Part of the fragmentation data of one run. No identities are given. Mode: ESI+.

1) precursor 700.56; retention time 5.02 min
+++ (>20%): 640.4147,641.4047,669.3661
++ (5-20%): 283.3086,365.3272,451.2678,574.3671,575.3873,627.3260,639.2888,642.3771,655.3375,667.4110,668.7106,680.6989,681.7830,682.6323,683.6028
+ (<5%): 516.9213,613.7279,657.3868

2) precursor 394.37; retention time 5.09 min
+++ (>20%): 290.2745,291.3008,335.3683,375.2986
++ (5-20%): 126.0078,206.0569,281.2161,282.1371,305.1137,307.2827,331.1916,333.2969,337.3319,348.3922,349.3101,350.3425,351.2291,359.2345,361.2803,362.3157,363.3395,376.2401,377.2601,378.0966
+ (<5%): 256.9018,268.2296,320.3566,334.2065

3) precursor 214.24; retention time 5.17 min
+++ (>20%): 150.0504,158.0549,171.0238,173.2103,181.2151,183.1281,186.2225,187.1942,195.2035,196.0298,197.2151
++ (5-20%): 80.8681,96.0910,122.8503,137.0625,140.1350,158.9409,164.0899,170.0740,184.9716
+ (<5%): 106.0563

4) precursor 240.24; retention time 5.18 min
+++ (>20%): 183.2147,221.1480,222.1239
++ (5-20%): 95.0542,109.0217,133.0170,161.0002,181.2066,184.1122,194.0951,195.0230,207.2117
+ (<5%): 99.1115,109.9147,199.2235

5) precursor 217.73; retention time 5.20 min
+++ (>20%): 116.0184,130.9565,146.0488,173.0753,174.0550,203.1899
++ (5-20%): 70.0519,83.0948,117.9496,120.1595,128.9976,150.0716,157.0899,162.0724,171.0391,175.0178,188.9213,198.9462,200.0178

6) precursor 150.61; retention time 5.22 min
+++ (>20%): 119.8453,132.9926
++ (5-20%): 104.0255,132.0717

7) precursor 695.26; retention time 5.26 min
+++ (>20%): 412.0930,413.2491,616.2723,693.6868
++ (5-20%): 305.1763,420.6894,437.4354,438.6681,525.4209,553.1699,554.2510,605.0686,617.2345,633.4673,635.3640,636.3983,649.1960,661.5660,662.5030,663.4788,667.4102,675.3958,676.3884,677.4368

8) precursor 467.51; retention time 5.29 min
+++ (>20%): 168.0053,354.1597,355.1739,406.2757,407.2541,408.2036,409.1443,435.4532,448.4210,449.3292,450.2769
++ (5-20%): 295.3417,309.1396,321.3449,353.2852,363.8512,389.2624,393.4366,394.2549,395.3695,398.3355,399.3497,420.3607,421.3014,423.2000,431.0736,432.2552,453.1300

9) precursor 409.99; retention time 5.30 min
+++ (>20%): 320.2163,321.3900,331.2110,335.2237,349.2343,351.2838,363.2209,365.1503,377.2844,378.2292,391.2509,392.1129,393.2481
++ (5-20%): 208.1410,237.0492,251.2399,277.2233,297.0537,306.2815,309.2896,319.2257,341.0795,347.2577,350.3791,352.3606,366.1804,379.1532,381.3904

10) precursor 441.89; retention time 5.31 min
+++ (>20%): 315.3374,392.1334,424.2001
++ (5-20%): 135.0926,316.2481,329.1974,346.0337,381.3482,397.4476,408.3777,409.3652,425.1856
+ (<5%): 353.2315,382.3554,383.2254,393.2329

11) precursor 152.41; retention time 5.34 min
+++ (>20%): 60.9786,88.9967,95.1145,95.9520,107.8566,109.1089,109.9818,111.1122,120.0795,125.0785,133.9920,135.0727,138.0219,139.0405
++ (5-20%): 70.0057,89.9798,92.8651,96.9107,105.9525,107.0738
+ (<5%): 68.8859

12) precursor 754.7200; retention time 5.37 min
+++ (>20%): 571.5266,695.4147
++ (5-20%): 694.5951
+ (<5%): 696.3902

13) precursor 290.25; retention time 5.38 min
+++ (>20%): 159.0399,169.8662,177.2041,204.9532,219.0186,233.2820,245.2153,245.9774,261.1833,262.1619,271.2170
++ (5-20%): 87.9231,121.0683,137.0920,149.0675,164.0302,164.8842,171.0256,174.1010,199.0947,200.1599,203.9985,214.1921,240.0710,248.1027,256.9051,259.1802,263.1548

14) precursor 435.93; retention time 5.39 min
+++ (>20%): 309.0323,311.0215,317.1006,318.2876,319.0454,332.7290,347.2898,366.8974,375.1891,377.2164,378.2952,391.2566,399.6574,403.4491,417.3616,418.3510,419.3218
++ (5-20%): 319.9714,350.0196,362.1867,363.2220,367.8095,376.3169,388.6994,389.3543,390.1547,405.2288,407.4259

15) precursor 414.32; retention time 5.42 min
+++ (>20%): 301.1797,302.1793
++ (5-20%): 132.0361,171.0317,189.0797,288.9932,295.0560,357.1362,397.1818
+ (<5%): 296.0921,329.0218,355.1981,356.2721

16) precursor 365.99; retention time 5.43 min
+++ (>20%): 183.1414,203.1976,262.2181,263.2136,305.1905,307.3433
++ (5-20%): 125.9682,134.9420,184.9676,205.0775,238.8439,246.9767,251.1131,280.0410,306.2844,308.2599,321.2833,326.7646,329.1060,333.3245,347.2374,348.0465
+ (<5%): 207.1466,250.2142,284.3000,287.0331,330.1568,349.2492

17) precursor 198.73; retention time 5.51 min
+++ (>20%): 138.9972,140.0567,153.9567,167.0838,179.9536,181.0834
++ (5-20%): 84.9496,100.0762,109.0043,112.9043,121.9896,123.1497,123.9789,124.9639,137.1114,138.0167,151.9922,153.0780,155.0381,163.1514,166.0702,170.1728,171.0545,182.1416
+ (<5%): 68.9754,184.1032

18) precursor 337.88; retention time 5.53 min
+++ (>20%): 247.0468,277.1938,279.2618,293.3035,305.2516,319.1548
++ (5-20%): 124.9610,166.9207,189.2452,190.9982,210.2118,213.1687,219.0735,221.0272,223.0759,224.9795,237.0817,249.1868,261.0555,263.2149,268.9698,275.2625,280.1511,291.2100,292.2311,300.9998
+ (<5%): 126.0590,294.8800

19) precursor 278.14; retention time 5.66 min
+++ (>20%): 150.9802,164.9020,201.1305,217.1295,219.0686,221.0894,247.0842
++ (5-20%): 134.9770,152.0056,159.1613,162.1449,166.2146,175.2006,181.0549,191.1518,195.1550,203.2142,205.0495,210.2309,224.1854,233.0974,234.2249,235.1517,237.1598,245.2470,249.8721,259.0446,262.2554

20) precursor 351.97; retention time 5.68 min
+++ (>20%): 261.0321,263.1964,282.7176,283.9469,291.1576,292.2975,293.2449,319.3655,333.2604,334.2673
++ (5-20%): 180.9267,204.0479,207.1705,209.0429,226.0104,234.9989,238.2495,249.2524,251.2800,253.2876,273.0989,275.0031,277.3078,279.2363,305.2934,315.1392,320.2951,335.3303

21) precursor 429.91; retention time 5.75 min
+++ (>20%): 402.1941
++ (5-20%): 305.1229,311.3255,326.2344,403.1623

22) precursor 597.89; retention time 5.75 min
+++ (>20%): 409.3323,435.3141,436.3568,453.2841,509.3058,529.0826,530.0807,534.0505,551.1831,552.1860,579.0880,580.1311,581.0110
++ (5-20%): 277.1275,408.1642,415.3890,417.7514,429.4685,462.1388,471.1422,472.0607,481.2908,485.0658,535.0441,538.5400,539.4768,561.0717,565.3429

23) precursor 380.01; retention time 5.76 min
+++ (>20%): 266.9915,291.2794,317.2909,319.2706,321.1965,333.1847,337.2553,347.3285,361.3644
++ (5-20%): 170.0958,199.0526,210.1594,231.8705,245.0181,263.0722,276.3208,277.1902,280.2007,305.2667,310.9214,312.1223,320.0883,322.1884,322.9601,335.2761,336.3633,349.3281,363.3554

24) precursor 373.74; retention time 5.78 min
+++ (>20%): 261.0669,283.3008,284.2912,299.0012,304.9326,313.2804,314.9828,330.2292,337.0588,340.1343,341.2124,345.0963,354.7592,355.4014
++ (5-20%): 169.9717,193.0673,203.2268,247.1558,248.2327,249.1810,255.2599,275.2238,285.2693,288.0481,301.1570,313.9971,316.9974,343.3019

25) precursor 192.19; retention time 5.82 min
+++ (>20%): 173.0654,174.0996
++ (5-20%): 62.9670,134.1647,147.1202,149.9968,175.0906
+ (<5%): 133.0951,134.9937

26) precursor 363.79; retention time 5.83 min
+++ (>20%): 305.1096,345.3517
++ (5-20%): 215.8616,251.0159,263.2415,275.1815,291.1732,303.1999,304.1841,306.0279,317.2401,319.2415,331.3283,335.2276,346.1704
+ (<5%): 206.9918,223.2531,237.1640,246.1048

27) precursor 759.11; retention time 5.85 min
+++ (>20%): 698.3248
++ (5-20%): 574.4594,699.5020
+ (<5%): 757.5562

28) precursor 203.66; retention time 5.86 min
+++ (>20%): 85.0067,135.0329,145.0979
++ (5-20%): 88.0284,115.9925,171.1249,175.1649,185.1571,186.0583
+ (<5%): 120.9348,130.1440,133.1453,146.0602,164.9509

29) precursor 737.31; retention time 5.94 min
+++ (>20%): 553.4432,613.4799,677.4437,678.4354,693.5115,718.6305,719.6421
++ (5-20%): 335.3783,337.3172,351.2350,352.3222,353.3537,479.8462,554.4757,595.4053,612.4568,618.1470,619.2396,619.9913,620.9068,661.4955,675.5908,676.5369,679.6437,691.6161,704.7029,705.6395,717.9244

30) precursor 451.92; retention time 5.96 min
+++ (>20%): 169.9503,377.3408,419.2356,420.3614,433.3969,434.3819
++ (5-20%): 333.1480,335.1463,338.1442,378.2816,391.2636,392.3142,393.2533,394.3778,404.4902,405.3426,406.2652,407.2843,409.3523,415.2661,418.4984,435.3565
+ (<5%): 279.1498,337.1246,339.1346,376.7162

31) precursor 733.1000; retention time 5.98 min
+++ (>20%): 671.2742,672.4151,673.3184,700.4546,714.1583
++ (5-20%): 373.7156,475.5092,530.6163,548.5408,549.5493,587.5997,614.1929,616.9878,645.5842,649.5593,657.5760,663.7677,674.3635,675.5078,685.5646,687.7105,699.4064,713.1556,714.9705,715.6838

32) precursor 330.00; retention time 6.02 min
+++ (>20%): 134.9407,148.0553,181.1700,185.9831,197.0366,202.0791,206.1492,209.0620,213.0567,216.9777,239.1032,243.9616,255.1343,260.8344,266.2275,270.2982,270.9522,272.1302,273.1221,281.2805,287.2104,293.2608,297.2521,311.2811
++ (5-20%): 210.9724,214.0044,253.1267,269.1903

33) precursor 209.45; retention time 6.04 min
+++ (>20%): 97.9623,111.9445,149.8646,150.8833,165.0012,177.0777,178.9844,191.0373
++ (5-20%): 69.0323,73.9143,79.8880,87.0048,95.9774,98.9162,113.1082,121.9017,133.0780,146.0784,153.8549,163.1225,164.1217,178.0407,179.9485,180.9246,191.9149
+ (<5%): 93.0937,121.0662,123.9495

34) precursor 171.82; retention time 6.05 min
+++ (>20%): 111.0660,125.1156,134.9281,138.9301,143.1526,153.1990
++ (5-20%): 78.8800,84.9217,86.1033,97.0356,128.8661,143.9720,153.9762,162.0652

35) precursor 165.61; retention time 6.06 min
+++ (>20%): 69.0346,82.8838,108.0713,120.0756,120.9435,122.0127,123.0829,132.9999,146.9865
++ (5-20%): 59.0020,63.0772,80.8759,96.9869,105.0361,109.1365,118.0902,118.9936,123.9660,136.0533,137.9652,148.0529
+ (<5%): 130.8893

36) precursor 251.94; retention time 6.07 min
+++ (>20%): 108.8985,124.0703,126.0291,133.8298,135.1031,136.1009,178.1848,193.1747,194.1219,195.0966,207.1768,208.0497,209.1929,223.0567
++ (5-20%): 114.9381,121.9968,137.0964,140.1662,163.0207,176.1024,177.1056,205.0217,213.9977,220.0579,221.1854,224.1298,233.0266,233.9583

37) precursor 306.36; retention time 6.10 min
+++ (>20%): 277.0866
++ (5-20%): 148.1008,259.1593,277.9694

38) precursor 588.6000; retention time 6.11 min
+++ (>20%): 305.2050,306.1491,413.2124,419.1356,437.4671,457.4415,468.7804,469.9747,470.9424,471.6591,472.4184,473.0847,499.1991,503.8929,513.9950,519.8588,526.8890,527.9272,529.2134,530.0758,531.0433,543.0292,544.0597,545.5634,555.5629,569.4869,570.5038,571.5094

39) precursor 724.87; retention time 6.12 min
+++ (>20%): 553.5040,599.4971,606.1721,608.1251,611.6449,637.3825,638.6703,655.8855,664.5240,665.5442,666.5255,681.5636,691.4304,693.4796,706.3237,711.8224
++ (5-20%): 441.4422,656.9473,705.3407

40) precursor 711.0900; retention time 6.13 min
+++ (>20%): 581.9406,583.9784,593.2612,595.2245,598.7321,642.7783,650.8412,651.7177,663.4946,665.3546,666.2896,667.7751,677.6255,678.7024,679.7047,691.7722,693.1808,693.9915,695.5381,697.8412,699.9933

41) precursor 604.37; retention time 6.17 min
+++ (>20%): 499.3010,529.3118,531.2482,544.3975,545.5005,575.2576,576.3024,585.5087
++ (5-20%): 384.8877,431.3060,437.4378,478.3072,483.3301,485.1421,486.1379,487.2631,498.2465,500.3370,503.3418,513.1042,527.8168,528.6641,530.1786,543.5060,546.4850,557.4191,561.4473,571.4973

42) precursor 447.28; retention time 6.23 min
+++ (>20%): 328.9786,331.0392,389.3300,397.2014,411.2443,414.2512,415.2853,418.1434,419.1558,428.3875,429.0165
++ (5-20%): 163.9741,303.8542,305.2173,320.7903,322.9387,327.8809,330.0640,342.0918,344.3965,347.0126,365.2078,374.0887,386.2790,398.2023,410.0029,412.3905,420.2780

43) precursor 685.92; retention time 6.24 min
+++ (>20%): 503.3108,568.7603,569.8469,574.1031,616.5382,625.3925,626.7180,627.4922,667.6247,668.7021,670.3622,674.8320
++ (5-20%): 429.2034,440.3140,559.8417,566.2802,566.9904,567.8097,570.8378,628.9201,638.8331,645.0883,646.3220,648.5792,656.5034,666.1222,666.7495,676.2001

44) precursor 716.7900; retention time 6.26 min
+++ (>20%): 656.4049,657.4435,658.3762
++ (5-20%): 533.5688,575.3951,590.5068,597.3688,598.2452,599.1249,599.9147,601.0334,603.0583,626.0450,627.5705,647.7185,648.7739,655.4525,670.7116,671.9004,683.4435,685.8079,687.6918,692.9011,697.6644,698.5491,700.2219,704.9612

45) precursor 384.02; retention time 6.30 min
+++ (>20%): 305.0898,321.1673,349.0665,367.1853
++ (5-20%): 256.9184,267.0833,287.2311,323.2058,325.3442,351.3363,365.4231
+ (<5%): 272.1063,322.3860,347.2861

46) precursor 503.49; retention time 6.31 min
+++ (>20%): 355.0919,371.1724,377.0131,384.9083,385.8769,386.9080,387.9108,428.3512,429.1692,434.9403,441.3197,442.2878,443.3404,444.4917,445.2668,458.4087,459.3494,470.4850,471.3730,474.3713,484.3424,485.3928
++ (5-20%): 361.3444,391.2089,415.4124,446.2339,456.5357,486.2337

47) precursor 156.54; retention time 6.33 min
+++ (>20%): 109.9841,112.0067
++ (5-20%): 57.9405,70.0362,124.0405,138.0838
+ (<5%): 139.0392

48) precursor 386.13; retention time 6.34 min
+++ (>20%): 273.0410,287.1365,322.1539,327.3995,350.1761,358.1281,367.3712,369.3345
++ (5-20%): 150.9964,185.8764,217.1380,255.2637,256.8613,260.2774,267.0190,268.0886,274.0235,288.1420,297.2832,311.2487,315.1127,317.2618,321.2108,328.1620,341.2613,351.2278,353.0605,368.1956

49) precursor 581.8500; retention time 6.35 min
+++ (>20%): 261.0272,262.1694,330.1765,331.1382,342.2200,343.2029,454.9363,456.2727,462.8199,464.9091,465.9408,469.4361,520.7619,523.2625,534.5516,535.2559,536.1791,537.2605,538.3418,539.4179,549.4658,553.1363,562.5262,563.4497,571.3359
++ (5-20%): 440.4314,524.4555,548.6401

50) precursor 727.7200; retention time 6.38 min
+++ (>20%): 623.3994,653.2357,655.4362,667.5012,669.4025,699.3718
++ (5-20%): 308.1305,373.3466,387.3828,430.2534,433.2679,477.1855,509.2573,512.3940,545.4815,555.2253,563.2128,602.4006,607.3796,608.4613,609.4038,611.5690,637.1920,654.4736,668.7705,683.6150,700.3304,701.4216

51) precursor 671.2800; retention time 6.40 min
+++ (>20%): 389.2126
++ (5-20%): 305.1199,311.3763,613.4276
+ (<5%): 554.0798,611.3760

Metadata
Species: Mus musculus
Acquired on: LTQ FT
Material: abdomen tissue section
Data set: mouse embryo tissue section nanoDESI data dependent collection
Repository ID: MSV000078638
